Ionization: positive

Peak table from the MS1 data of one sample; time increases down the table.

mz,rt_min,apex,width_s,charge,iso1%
1052.211,2.67,2.2e4,9,-,-
1058.702,2.67,2.0e4,9,1,56
1098.644,2.67,1.9e4,9,-,-
1087.282,2.67,1.8e4,9,-,-
1066.423,2.67,1.8e4,9,-,-
1075.888,2.67,1.8e4,9,-,-
1081.259,2.67,1.7e4,9,-,-
1078.755,2.67,1.6e4,9,-,-
1089.049,2.67,1.6e4,9,1,70
1052.023,2.67,1.3e4,4,-,-
1079.458,2.67,1.2e4,4,-,-
1087.473,2.67,8.1e3,8,-,-
1087.677,2.67,7.2e3,5,-,-
1056.213,2.68,9.2e4,9,-,-
1075.577,2.68,6.1e4,9,-,-
1052.371,2.68,5.8e4,9,-,-
1064.202,2.68,5.0e4,9,-,-
1077.973,2.68,4.4e4,9,-,-
1053.971,2.68,3.6e4,9,-,-
1083.276,2.68,3.0e4,6,-,-
1057.399,2.68,2.0e4,7,-,-
1097.357,2.68,1.8e4,9,-,-
1082.072,2.68,1.6e4,9,-,-
1099.263,2.68,1.5e4,9,-,-
1090.691,2.68,1.4e4,9,-,-
1050.879,2.68,1.3e4,9,-,-
1082.808,2.68,1.3e4,9,-,-
1062.526,2.68,1.2e4,9,2,179
1056.872,2.68,1.0e4,6,-,-
1053.843,2.68,5.5e3,6,-,-
1102.550,2.72,9.2e4,9,-,-
1101.314,2.72,4.3e4,9,-,-
1145.752,2.72,4.3e4,9,-,-
1110.328,2.72,4.2e4,9,-,-
1109.792,2.72,3.9e4,9,-,-
1130.112,2.72,2.2e4,9,-,-
1124.148,2.72,2.1e4,9,-,-
1108.957,2.72,1.9e4,9,1,96
1118.232,2.72,1.5e4,6,-,-
1131.466,2.72,1.5e4,3,-,-
1109.898,2.72,1.4e4,3,-,-
1140.249,2.72,1.4e4,9,-,-
1129.994,2.72,1.3e4,9,-,-
1122.372,2.72,1.1e4,9,-,-
1102.376,2.73,9.3e4,9,-,-
1128.314,2.73,8.8e4,9,1,100
1118.348,2.73,6.2e4,9,1,47
1117.645,2.73,5.3e4,9,2,70
1138.838,2.73,4.6e4,9,-,-
1102.162,2.73,4.3e4,9,-,-
1101.910,2.73,4.0e4,9,-,-
1132.816,2.73,3.5e4,9,-,-
1104.736,2.73,3.4e4,9,-,-
1144.976,2.73,2.7e4,9,-,-
1118.517,2.73,2.7e4,9,-,-
1107.877,2.73,2.4e4,9,-,-
1146.161,2.73,1.9e4,9,-,-
1133.801,2.73,1.8e4,9,-,-
1115.920,2.73,1.6e4,9,1,97
1134.193,2.73,1.4e4,9,-,-
1121.026,2.73,1.4e4,9,-,-
1136.488,2.73,1.2e4,9,-,-
1129.081,2.73,8.8e3,9,-,-
1105.608,2.74,1.1e5,9,-,-
1105.767,2.74,8.6e4,9,-,-
1142.777,2.74,4.8e4,9,-,-
1124.297,2.74,4.8e4,9,1,61
1122.732,2.74,3.0e4,9,-,-
1121.433,2.74,2.8e4,4,-,-
1108.592,2.74,2.8e4,9,-,-
1108.328,2.74,2.5e4,9,1,88
1119.722,2.74,2.2e4,9,-,-
1120.265,2.74,2.0e4,4,3,165
1113.982,2.74,1.7e4,9,-,-
1146.263,2.74,1.7e4,7,-,-
1128.462,2.74,1.6e4,3,-,-
1149.310,2.74,1.6e4,9,-,-
1110.638,2.74,1.4e4,9,3,143
1129.239,2.74,1.4e4,8,-,-
1115.692,2.74,1.2e4,5,-,-
1136.872,2.74,1.1e4,9,-,-
1146.482,2.74,1.0e4,9,-,-
1125.384,2.74,1.0e4,9,-,-
1111.207,2.74,5.9e3,4,-,-
1134.790,2.75,6.4e4,9,-,-
1110.544,2.75,5.6e4,9,-,-
1111.779,2.75,4.1e4,9,-,-
1104.373,2.75,3.8e4,9,-,-
1106.169,2.75,3.5e4,9,-,-
1140.030,2.75,2.6e4,9,-,-
1106.006,2.75,2.3e4,9,1,100
1111.986,2.75,2.3e4,9,3,141
1137.334,2.75,2.2e4,5,1,95
1143.367,2.75,2.0e4,9,-,-
1104.919,2.75,1.8e4,9,-,-
1128.651,2.75,1.7e4,9,3,113
1125.984,2.75,1.6e4,9,-,-
1123.842,2.75,1.6e4,6,-,-
1117.009,2.75,1.3e4,4,1,102
1143.434,2.75,1.2e4,9,1,63
